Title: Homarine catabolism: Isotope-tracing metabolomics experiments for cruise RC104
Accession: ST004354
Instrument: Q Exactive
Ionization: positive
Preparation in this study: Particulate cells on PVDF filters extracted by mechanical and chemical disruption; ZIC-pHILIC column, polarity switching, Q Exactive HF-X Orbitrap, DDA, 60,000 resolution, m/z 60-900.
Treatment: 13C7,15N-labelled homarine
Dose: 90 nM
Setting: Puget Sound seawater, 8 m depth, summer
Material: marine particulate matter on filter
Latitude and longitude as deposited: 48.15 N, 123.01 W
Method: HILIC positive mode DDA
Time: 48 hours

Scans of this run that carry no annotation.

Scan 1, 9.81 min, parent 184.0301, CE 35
60.951 / 4.7
119.988 / 51.2
137.998 / 100.0
143.004 / 15.0
161.014 / 25.2

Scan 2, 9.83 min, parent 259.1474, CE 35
70.066 / 24.1
156.975 / 35.9
174.985 / 43.8
179.991 / 40.2
194.991 / 60.0
198.001 / 27.8
212.952 / 48.4
213.001 / 89.6
217.158 / 12.9
230.964 / 15.6
235.977 / 33.8
236.017 / 100.0
253.987 / 27.6
254.027 / 77.1

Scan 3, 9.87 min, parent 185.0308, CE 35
102.903 / 31.4
119.988 / 13.8
120.988 / 21.7
137.998 / 30.5
138.999 / 43.8
144.005 / 4.7
161.014 / 4.2
161.940 / 26.0
162.015 / 9.8
179.951 / 100.0

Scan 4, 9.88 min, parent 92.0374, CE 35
52.019 / 100.0
65.027 / 24.5
77.884 / 6.9
78.939 / 6.7
82.933 / 5.8
92.037 / 13.1

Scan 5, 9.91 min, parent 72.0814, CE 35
55.055 / 15.6
57.058 / 5.4
72.081 / 100.0

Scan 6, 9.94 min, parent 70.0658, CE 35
53.039 / 3.4
68.050 / 1.8
70.066 / 100.0

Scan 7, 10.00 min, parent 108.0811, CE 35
82.908 / 1.3
86.888 / 1.1
90.993 / 1.1
91.032 / 1.4
102.027 / 1.3
108.081 / 100.0

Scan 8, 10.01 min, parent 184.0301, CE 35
119.988 / 52.7
137.998 / 100.0
143.004 / 15.2
161.014 / 24.6

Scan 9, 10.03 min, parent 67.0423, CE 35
54.173 / 65.3
55.074 / 61.9
56.602 / 58.9
67.042 / 100.0

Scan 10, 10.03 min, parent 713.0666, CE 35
71.038 / 22.0
88.064 / 50.8
90.061 / 15.8
177.043 / 84.6
179.040 / 100.0
181.038 / 22.0
283.050 / 35.0
285.047 / 92.5
287.044 / 60.2
289.040 / 9.2
336.053 / 32.5
338.050 / 95.0
340.047 / 70.8
342.045 / 19.4

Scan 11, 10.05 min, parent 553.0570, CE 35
66.887 / 27.1
72.878 / 26.0
137.854 / 30.6
147.960 / 28.8
177.123 / 31.8
180.233 / 29.7
220.209 / 100.0
332.913 / 34.0
389.225 / 29.6

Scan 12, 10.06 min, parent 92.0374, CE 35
52.019 / 100.0
62.993 / 5.7
65.027 / 18.8
67.035 / 7.7
89.072 / 6.0
92.038 / 6.2

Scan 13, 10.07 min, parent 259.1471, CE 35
57.071 / 14.3
156.975 / 14.4
158.843 / 16.1
174.985 / 22.9
179.991 / 31.1
194.949 / 12.2
194.990 / 57.9
198.001 / 27.0
212.958 / 25.8
213.001 / 74.9
217.160 / 27.3
236.017 / 100.0
236.940 / 12.0
254.027 / 68.3

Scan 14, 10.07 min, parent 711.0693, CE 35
71.038 / 21.5
88.064 / 47.8
90.061 / 8.5
177.044 / 100.0
179.041 / 68.7
181.037 / 7.9
230.046 / 4.5
232.044 / 5.3
283.050 / 56.2
285.047 / 77.6
287.044 / 19.7
336.053 / 45.5
338.050 / 85.1
340.047 / 26.3

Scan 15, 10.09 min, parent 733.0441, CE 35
51.898 / 42.7
63.049 / 34.5
66.949 / 38.9
66.977 / 39.9
172.046 / 45.5
210.986 / 40.6
279.231 / 43.5
290.683 / 42.1
379.872 / 52.9
610.961 / 42.0
666.512 / 52.2
714.956 / 100.0

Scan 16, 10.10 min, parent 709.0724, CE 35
71.038 / 11.3
73.058 / 4.0
88.064 / 45.8
105.090 / 5.6
177.043 / 100.0
179.041 / 29.1
230.047 / 6.0
283.050 / 63.4
285.047 / 47.0
336.053 / 74.2
338.050 / 53.3

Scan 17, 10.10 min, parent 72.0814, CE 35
55.055 / 15.4
57.058 / 5.4
72.081 / 100.0

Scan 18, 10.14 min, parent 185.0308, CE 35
62.949 / 5.5
81.071 / 6.1
101.137 / 4.3
103.975 / 4.8
120.015 / 5.0
121.985 / 58.8
138.998 / 4.8
139.996 / 100.0
145.001 / 9.2
150.018 / 5.1
163.012 / 25.0
170.117 / 6.3
180.118 / 4.4
180.952 / 6.2

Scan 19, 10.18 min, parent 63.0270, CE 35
59.967 / 1.4
61.011 / 27.5
63.027 / 100.0

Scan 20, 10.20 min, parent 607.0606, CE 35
66.913 / 19.0
71.038 / 20.2
88.064 / 66.7
90.061 / 33.2
177.043 / 53.1
179.040 / 100.0
181.038 / 23.9
285.047 / 78.0
287.044 / 48.4
302.002 / 31.7
338.049 / 47.3
340.048 / 55.8
380.030 / 18.2
545.734 / 18.6

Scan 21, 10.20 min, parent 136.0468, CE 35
63.027 / 83.2
64.026 / 18.6
64.030 / 52.8
73.029 / 96.9
74.032 / 100.0

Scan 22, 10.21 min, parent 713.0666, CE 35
71.038 / 21.8
88.064 / 47.0
90.061 / 14.2
177.043 / 89.9
179.041 / 100.0
181.038 / 19.3
232.044 / 10.1
283.049 / 34.1
285.047 / 87.5
287.044 / 46.2
336.054 / 17.8
338.050 / 80.1
340.047 / 70.7
342.044 / 14.0

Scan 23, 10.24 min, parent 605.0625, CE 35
71.038 / 28.4
88.064 / 43.0
90.061 / 22.8
177.044 / 100.0
179.041 / 64.4
226.915 / 18.5
232.043 / 15.0
283.051 / 20.7
285.047 / 72.9
295.988 / 17.7
336.053 / 18.9
338.051 / 79.9
340.048 / 40.7
532.536 / 14.1

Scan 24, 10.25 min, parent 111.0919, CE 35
70.066 / 16.1
111.092 / 100.0

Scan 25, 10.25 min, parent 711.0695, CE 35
71.038 / 15.4
88.064 / 41.7
90.061 / 10.2
177.044 / 100.0
179.041 / 62.0
181.038 / 8.6
230.047 / 7.1
283.050 / 52.3
285.047 / 71.7
287.043 / 20.2
336.053 / 42.1
338.050 / 84.8
340.047 / 28.3
391.053 / 6.0

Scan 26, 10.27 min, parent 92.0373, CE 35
52.019 / 100.0
65.027 / 12.7
72.903 / 7.4
75.029 / 7.2
92.037 / 13.7

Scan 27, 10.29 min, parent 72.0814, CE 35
55.055 / 13.1
57.058 / 4.7
72.081 / 100.0

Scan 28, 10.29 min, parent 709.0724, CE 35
71.038 / 15.1
88.064 / 32.6
177.043 / 100.0
179.041 / 27.9
219.969 / 6.0
230.047 / 5.9
283.050 / 72.5
285.047 / 46.3
336.053 / 61.9
338.050 / 51.5

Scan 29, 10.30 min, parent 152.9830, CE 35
53.038 / 81.1
62.075 / 71.0
70.898 / 67.6
73.041 / 68.5
78.083 / 83.8
107.086 / 88.8
123.015 / 100.0
131.884 / 63.1
140.010 / 65.0

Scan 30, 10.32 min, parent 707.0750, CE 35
71.038 / 14.4
88.064 / 35.5
177.044 / 98.8
218.772 / 5.9
218.785 / 9.1
230.047 / 7.3
283.050 / 89.1
336.053 / 100.0
686.084 / 4.1

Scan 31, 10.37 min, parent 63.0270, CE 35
59.967 / 1.5
61.011 / 28.8
63.027 / 100.0

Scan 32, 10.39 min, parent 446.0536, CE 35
76.031 / 25.0
84.951 / 23.6
88.064 / 50.3
90.061 / 35.7
158.999 / 26.9
177.043 / 100.0
179.040 / 87.5
181.038 / 31.4
205.092 / 22.5
285.046 / 30.1
301.995 / 33.6
316.915 / 23.0
338.051 / 35.9
376.249 / 26.5

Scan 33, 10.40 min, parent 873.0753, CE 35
177.043 / 73.7
179.041 / 57.8
216.758 / 59.5
283.050 / 34.1
285.047 / 50.0
336.053 / 41.1
338.050 / 100.0
340.047 / 61.9
342.045 / 20.9
391.052 / 28.0
392.051 / 26.2
393.050 / 38.5
446.055 / 21.4
552.058 / 25.2

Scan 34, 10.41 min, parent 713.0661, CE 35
71.038 / 16.4
88.064 / 49.1
90.061 / 12.9
177.043 / 88.7
179.040 / 100.0
181.038 / 22.9
283.050 / 34.6
285.047 / 83.5
287.044 / 47.8
336.053 / 18.8
338.050 / 86.2
340.047 / 78.4
342.044 / 19.8
393.050 / 11.1

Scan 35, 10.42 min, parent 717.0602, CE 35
71.038 / 13.2
88.064 / 36.4
90.061 / 24.8
177.044 / 39.6
179.041 / 100.0
181.038 / 56.4
283.049 / 7.9
285.047 / 43.3
287.044 / 68.7
289.041 / 36.5
338.050 / 32.2
340.047 / 71.8
342.044 / 58.1
344.041 / 12.5

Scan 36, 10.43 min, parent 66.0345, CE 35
56.491 / 3.2
66.035 / 100.0

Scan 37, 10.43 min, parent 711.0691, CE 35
71.038 / 21.2
88.064 / 43.9
90.061 / 6.5
105.091 / 6.2
177.043 / 100.0
179.040 / 71.9
232.044 / 6.4
283.050 / 62.9
285.047 / 79.2
287.044 / 20.0
336.053 / 40.5
338.050 / 95.4
340.047 / 29.3
391.052 / 12.4

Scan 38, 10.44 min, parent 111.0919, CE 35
70.066 / 14.6
111.092 / 100.0

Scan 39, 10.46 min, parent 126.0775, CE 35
78.871 / 9.7
85.077 / 8.7
93.926 / 8.1
102.022 / 11.5
103.026 / 11.5
119.036 / 8.5
120.033 / 17.8
121.015 / 13.2
126.078 / 100.0

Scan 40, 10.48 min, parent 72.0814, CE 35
55.055 / 14.0
57.058 / 5.2
72.081 / 100.0

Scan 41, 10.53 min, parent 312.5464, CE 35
62.949 / 42.9
86.041 / 48.0
88.064 / 49.9
91.055 / 56.7
129.982 / 47.5
133.035 / 44.2
149.023 / 59.1
175.046 / 99.1
179.043 / 38.8
262.034 / 42.6
281.031 / 44.1
295.088 / 100.0

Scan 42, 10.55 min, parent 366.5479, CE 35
50.020 / 84.8
53.895 / 71.3
79.007 / 86.4
88.064 / 100.0
181.102 / 80.6
226.897 / 80.5
346.146 / 84.2

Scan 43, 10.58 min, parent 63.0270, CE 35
59.967 / 1.3
61.011 / 29.6
63.027 / 100.0

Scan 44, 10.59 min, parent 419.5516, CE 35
54.057 / 31.9
88.064 / 82.6
103.998 / 33.2
171.138 / 43.9
177.044 / 49.0
179.041 / 100.0
181.037 / 35.9
202.906 / 33.4
283.051 / 33.3
285.048 / 40.1
338.050 / 56.2
340.047 / 52.2
360.774 / 32.5
379.183 / 31.1

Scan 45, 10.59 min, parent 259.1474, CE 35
51.931 / 7.6
59.927 / 6.9
69.981 / 8.9
129.032 / 8.4
165.981 / 7.9
170.794 / 7.0
212.959 / 9.3
213.974 / 14.0
213.986 / 100.0

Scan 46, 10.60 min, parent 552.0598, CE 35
71.038 / 22.0
88.064 / 72.0
90.061 / 11.8
177.044 / 100.0
179.041 / 72.7
181.037 / 14.0
193.950 / 9.8
226.928 / 10.5
283.050 / 28.4
285.047 / 50.3
287.044 / 25.8
336.053 / 29.6
338.050 / 77.1
340.047 / 39.2

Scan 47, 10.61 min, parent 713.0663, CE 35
71.038 / 18.7
88.064 / 43.4
90.061 / 14.1
177.043 / 100.0
179.041 / 99.2
181.037 / 22.7
232.044 / 8.8
283.050 / 41.3
285.047 / 85.9
287.044 / 51.8
336.053 / 30.0
338.050 / 98.5
340.047 / 77.6
342.044 / 15.2

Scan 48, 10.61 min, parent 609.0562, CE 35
71.038 / 16.7
73.035 / 16.4
88.064 / 56.3
90.061 / 24.4
177.043 / 44.7
179.040 / 100.0
181.038 / 52.2
283.050 / 11.5
285.046 / 52.9
287.044 / 85.8
289.042 / 20.9
338.051 / 37.7
340.047 / 72.9
342.044 / 52.6

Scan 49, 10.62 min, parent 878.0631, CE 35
88.064 / 22.0
177.043 / 41.1
179.041 / 80.8
181.037 / 51.3
285.046 / 57.0
287.044 / 70.5
289.042 / 21.3
338.050 / 46.3
340.047 / 100.0
342.044 / 70.2
395.047 / 18.3
396.044 / 20.7
450.048 / 16.7
620.223 / 19.2

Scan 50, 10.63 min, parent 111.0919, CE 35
70.066 / 16.0
111.092 / 100.0

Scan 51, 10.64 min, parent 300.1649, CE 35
52.954 / 69.0
62.077 / 85.3
62.095 / 100.0
129.027 / 73.6
153.068 / 76.4
154.028 / 75.8
159.049 / 82.7
203.178 / 89.7
220.763 / 79.8
229.985 / 82.4
257.980 / 81.1
300.166 / 97.0

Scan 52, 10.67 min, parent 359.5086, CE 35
74.109 / 74.5
87.020 / 82.1
139.162 / 88.1
156.912 / 85.7
165.173 / 97.6
179.105 / 97.7
272.183 / 89.9
312.234 / 94.5
324.277 / 100.0

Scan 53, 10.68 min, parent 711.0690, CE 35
71.038 / 15.8
88.064 / 37.4
90.061 / 7.7
177.043 / 100.0
179.040 / 61.9
181.037 / 6.7
283.050 / 46.0
285.047 / 74.2
287.044 / 20.6
336.053 / 44.5
338.050 / 88.3
340.047 / 27.8
391.053 / 7.7
393.050 / 6.5

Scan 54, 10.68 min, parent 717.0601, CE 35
71.038 / 15.4
73.035 / 8.5
88.064 / 31.0
90.061 / 22.2
177.043 / 40.6
179.040 / 100.0
181.038 / 60.7
285.047 / 40.2
287.044 / 65.5
289.041 / 35.7
338.050 / 27.9
340.047 / 73.3
342.044 / 49.4
344.041 / 14.6

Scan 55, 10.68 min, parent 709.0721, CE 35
71.038 / 12.5
88.064 / 35.1
177.044 / 100.0
179.041 / 32.3
230.047 / 5.2
283.050 / 67.2
285.047 / 41.0
336.053 / 65.1
338.050 / 54.7
391.053 / 5.2

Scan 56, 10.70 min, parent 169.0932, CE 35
74.932 / 20.2
89.055 / 9.6
104.074 / 11.3
105.996 / 8.0
122.085 / 10.4
122.098 / 5.7
124.006 / 100.0
133.968 / 6.8
151.083 / 18.9
151.979 / 11.9

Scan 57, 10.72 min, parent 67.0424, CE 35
53.234 / 72.1
58.046 / 69.8
58.491 / 77.6
59.390 / 74.0
63.003 / 100.0

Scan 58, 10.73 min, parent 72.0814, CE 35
55.055 / 13.7
57.058 / 4.7
72.081 / 100.0

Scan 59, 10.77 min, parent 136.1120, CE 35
121.089 / 2.2
136.112 / 100.0

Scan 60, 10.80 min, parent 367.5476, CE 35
88.064 / 97.5
90.061 / 81.2
177.044 / 81.7
182.026 / 76.5
188.070 / 75.2
202.108 / 90.0
214.265 / 100.0
240.262 / 74.4
348.359 / 72.3

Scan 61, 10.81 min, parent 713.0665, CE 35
71.038 / 18.0
88.064 / 42.6
90.061 / 14.7
177.044 / 80.8
179.041 / 100.0
181.038 / 19.8
283.050 / 31.5
285.047 / 78.3
287.044 / 50.1
336.053 / 24.2
338.050 / 82.9
340.047 / 69.6
342.044 / 13.2
393.050 / 9.0

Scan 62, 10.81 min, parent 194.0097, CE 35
58.066 / 30.0
70.932 / 9.9
71.074 / 10.0
72.081 / 100.0
96.073 / 11.4
123.011 / 45.3
135.044 / 87.5
147.080 / 12.0

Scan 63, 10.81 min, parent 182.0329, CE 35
58.954 / 8.0
99.980 / 6.5
117.991 / 64.9
136.001 / 100.0
141.006 / 11.1
159.017 / 21.1

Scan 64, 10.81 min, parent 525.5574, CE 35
68.014 / 65.0
72.889 / 61.7
76.070 / 86.6
154.162 / 76.3
158.095 / 62.7
161.882 / 70.8
241.737 / 64.9
261.724 / 72.3
267.044 / 69.5
338.050 / 100.0

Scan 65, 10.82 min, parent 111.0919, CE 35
70.066 / 16.6
111.092 / 100.0

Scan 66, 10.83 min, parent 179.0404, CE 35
58.953 / 35.1
61.969 / 33.6
72.921 / 38.0
72.956 / 39.9
72.961 / 54.9
72.979 / 34.1
76.072 / 37.9
117.055 / 100.0
143.037 / 44.8
159.144 / 38.7

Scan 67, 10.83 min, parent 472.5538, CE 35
72.910 / 8.0
88.064 / 10.6
170.103 / 7.4
177.043 / 11.7
179.040 / 8.5
192.187 / 7.1
213.825 / 100.0
269.254 / 7.4
285.047 / 11.7
287.043 / 9.2
301.972 / 10.5
338.051 / 13.3
340.047 / 8.5
410.455 / 8.2

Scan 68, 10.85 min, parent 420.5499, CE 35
88.064 / 45.5
99.072 / 26.2
157.026 / 27.5
171.138 / 92.6
177.044 / 71.6
179.041 / 100.0
180.006 / 29.0
219.269 / 27.2
285.047 / 65.7
287.044 / 58.6
308.313 / 28.0
338.051 / 35.1
340.047 / 53.3
413.828 / 30.6

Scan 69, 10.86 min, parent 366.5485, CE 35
52.002 / 6.1
72.936 / 5.9
73.008 / 7.6
73.028 / 7.4
73.058 / 6.1
127.886 / 6.7
177.044 / 9.8
179.041 / 20.3
213.978 / 100.0
260.716 / 6.0
285.047 / 6.6
338.051 / 10.1
340.049 / 6.3
342.044 / 6.7

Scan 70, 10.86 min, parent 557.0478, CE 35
51.010 / 69.1
69.026 / 70.1
83.052 / 73.5
104.975 / 69.7
226.969 / 81.6
226.983 / 100.0
295.778 / 65.5
351.383 / 75.2
379.264 / 70.7
385.128 / 70.4
396.983 / 70.0
400.137 / 69.8
405.347 / 63.7
462.955 / 75.9

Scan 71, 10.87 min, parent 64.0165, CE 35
53.051 / 55.7
53.910 / 62.1
64.019 / 100.0

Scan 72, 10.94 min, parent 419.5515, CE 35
66.971 / 26.2
71.038 / 30.6
73.035 / 25.7
88.064 / 70.3
90.061 / 31.6
177.044 / 69.4
179.041 / 100.0
181.037 / 43.1
221.258 / 49.0
283.050 / 29.7
285.047 / 62.4
287.043 / 55.9
338.050 / 68.3
340.046 / 66.2

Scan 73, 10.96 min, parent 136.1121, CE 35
121.089 / 1.9
136.112 / 100.0

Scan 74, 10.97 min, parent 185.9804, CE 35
62.949 / 6.6
116.107 / 4.9
121.985 / 40.4
139.996 / 100.0
145.001 / 10.4
159.107 / 4.7
163.012 / 22.6

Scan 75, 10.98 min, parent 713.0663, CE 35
71.038 / 14.4
88.064 / 38.3
90.061 / 13.8
177.044 / 78.6
179.041 / 100.0
181.038 / 23.4
283.050 / 37.0
285.047 / 75.9
287.044 / 47.4
336.053 / 26.0
338.050 / 97.3
340.047 / 80.5
342.043 / 15.2
393.051 / 10.5

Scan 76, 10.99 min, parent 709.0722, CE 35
71.038 / 12.5
88.064 / 34.0
177.044 / 100.0
179.041 / 31.2
230.047 / 5.9
283.050 / 66.7
285.047 / 42.8
336.053 / 64.7
338.050 / 56.0
389.057 / 5.5
391.053 / 6.8

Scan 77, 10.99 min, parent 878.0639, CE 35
177.044 / 34.7
179.041 / 68.0
181.038 / 43.2
285.047 / 42.2
287.044 / 54.5
289.041 / 29.8
338.050 / 49.9
340.047 / 100.0
342.044 / 76.2
344.042 / 17.8
393.051 / 17.2
394.049 / 16.6
395.047 / 31.9
446.053 / 19.2

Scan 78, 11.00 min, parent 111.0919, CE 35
70.066 / 15.9
111.092 / 100.0

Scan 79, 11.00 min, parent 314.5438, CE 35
54.981 / 79.0
75.974 / 100.0
88.064 / 99.1
152.030 / 83.9
179.040 / 90.5
191.093 / 92.4
217.879 / 83.4

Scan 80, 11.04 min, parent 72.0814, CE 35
55.055 / 16.5
56.050 / 0.7
57.058 / 5.8
72.081 / 100.0

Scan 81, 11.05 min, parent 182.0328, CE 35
58.954 / 8.5
99.980 / 6.9
117.991 / 70.2
136.001 / 100.0
141.006 / 12.3
159.017 / 21.2

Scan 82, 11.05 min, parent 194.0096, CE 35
58.066 / 26.3
72.081 / 91.6
123.011 / 23.6
135.044 / 100.0
141.102 / 13.8
158.969 / 13.2
184.188 / 11.6

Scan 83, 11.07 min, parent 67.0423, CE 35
51.358 / 92.9
51.688 / 79.7
53.341 / 90.2
58.366 / 92.8
59.838 / 100.0
63.409 / 86.1

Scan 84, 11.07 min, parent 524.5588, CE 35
52.968 / 66.4
158.997 / 100.0
197.168 / 79.4
213.052 / 77.0
306.168 / 66.7
477.898 / 74.7

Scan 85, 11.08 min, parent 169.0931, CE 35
104.074 / 100.0
122.085 / 66.0
124.006 / 21.1
151.083 / 41.0
169.093 / 44.8

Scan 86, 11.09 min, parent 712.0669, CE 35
71.038 / 18.1
88.064 / 32.4
177.044 / 100.0
179.041 / 78.4
283.050 / 40.5
285.047 / 64.6
287.044 / 24.5
336.053 / 38.1
337.051 / 19.3
338.050 / 92.0
339.048 / 29.5
340.047 / 43.9
391.053 / 19.0
392.051 / 13.6

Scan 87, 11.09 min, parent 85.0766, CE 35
58.066 / 21.6
68.050 / 8.8
85.077 / 100.0

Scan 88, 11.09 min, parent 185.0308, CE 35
61.952 / 7.0
65.046 / 4.6
95.050 / 7.1
119.988 / 42.8
120.988 / 53.2
137.998 / 62.9
138.999 / 100.0
143.068 / 4.8
144.005 / 13.9
161.014 / 7.3
162.015 / 32.0
180.903 / 4.6

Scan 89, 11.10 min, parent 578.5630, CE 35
87.965 / 67.6
177.044 / 85.2
179.041 / 100.0
179.915 / 74.4
264.095 / 70.7
285.048 / 99.8

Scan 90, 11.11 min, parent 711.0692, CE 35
71.038 / 14.7
88.064 / 34.8
90.061 / 7.0
177.044 / 100.0
179.041 / 66.2
230.047 / 5.1
283.050 / 47.5
285.047 / 69.9
287.044 / 20.1
336.053 / 38.2
338.050 / 81.8
340.048 / 29.9
391.052 / 10.5
446.053 / 4.7

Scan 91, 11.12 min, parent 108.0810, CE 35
70.066 / 5.5
108.081 / 100.0
